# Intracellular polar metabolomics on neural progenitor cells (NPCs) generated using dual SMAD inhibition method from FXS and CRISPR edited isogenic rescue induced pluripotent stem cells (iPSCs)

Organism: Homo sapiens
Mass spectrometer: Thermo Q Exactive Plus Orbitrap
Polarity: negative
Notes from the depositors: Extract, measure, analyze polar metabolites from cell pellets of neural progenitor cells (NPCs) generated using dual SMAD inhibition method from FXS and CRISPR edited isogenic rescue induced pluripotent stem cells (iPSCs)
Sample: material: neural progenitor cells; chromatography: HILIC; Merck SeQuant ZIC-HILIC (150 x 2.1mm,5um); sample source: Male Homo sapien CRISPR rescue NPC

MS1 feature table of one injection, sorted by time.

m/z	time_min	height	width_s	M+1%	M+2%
512.823	10.33	1.0e5	33	-	-
75.007	10.35	8.2e5	53	-	-
137.939	10.35	5.4e5	26	-	-
118.997	10.35	4.9e5	14	-	-
73.028	10.35	4.2e5	82	-	-
282.963	10.35	1.8e5	10	-	-
386.014	10.35	8.1e4	14	-	-
119.060	10.38	2.4e5	14	-	-
196.062	10.38	1.8e5	19	-	-
475.061	10.38	1.7e5	9	-	-
212.094	10.38	1.7e5	14	-	-
155.035	10.38	1.2e5	7	-	-
306.908	10.38	4.0e5	30	5	-
296.992	10.40	2.6e5	16	9	-
292.924	10.40	2.6e5	25	-	-
414.846	10.40	2.4e5	29	-	-
196.975	10.40	1.6e5	23	-	-
340.940	10.40	1.1e5	20	-	-
447.012	10.40	1.1e5	8	-	-
429.001	10.41	1.2e5	9	18	-
96.976	10.43	3.5e5	11	-	-
401.050	10.43	2.4e5	10	-	-
96.965	10.43	1.5e5	9	-	-
423.162	10.43	8.5e4	23	-	-
387.046	10.43	1.3e5	9	-	-
371.538	10.45	1.8e5	11	33	-
78.955	10.45	1.3e5	32	-	-
185.111	10.45	8.6e4	23	-	-
254.919	10.45	7.4e4	15	-	-
393.073	10.45	3.0e5	10	12	-
491.050	10.45	8.5e4	10	-	-
103.002	10.47	1.0e5	20	-	-
175.024	10.47	8.5e4	11	-	-
387.035	10.48	1.3e5	9	11	-
150.970	10.50	6.7e5	12	-	-
394.846	10.50	4.4e5	24	-	-
526.135	10.50	3.2e5	10	-	-
131.045	10.50	1.8e5	10	-	-
169.980	10.50	1.6e5	12	-	-
132.037	10.50	1.0e5	35	-	-
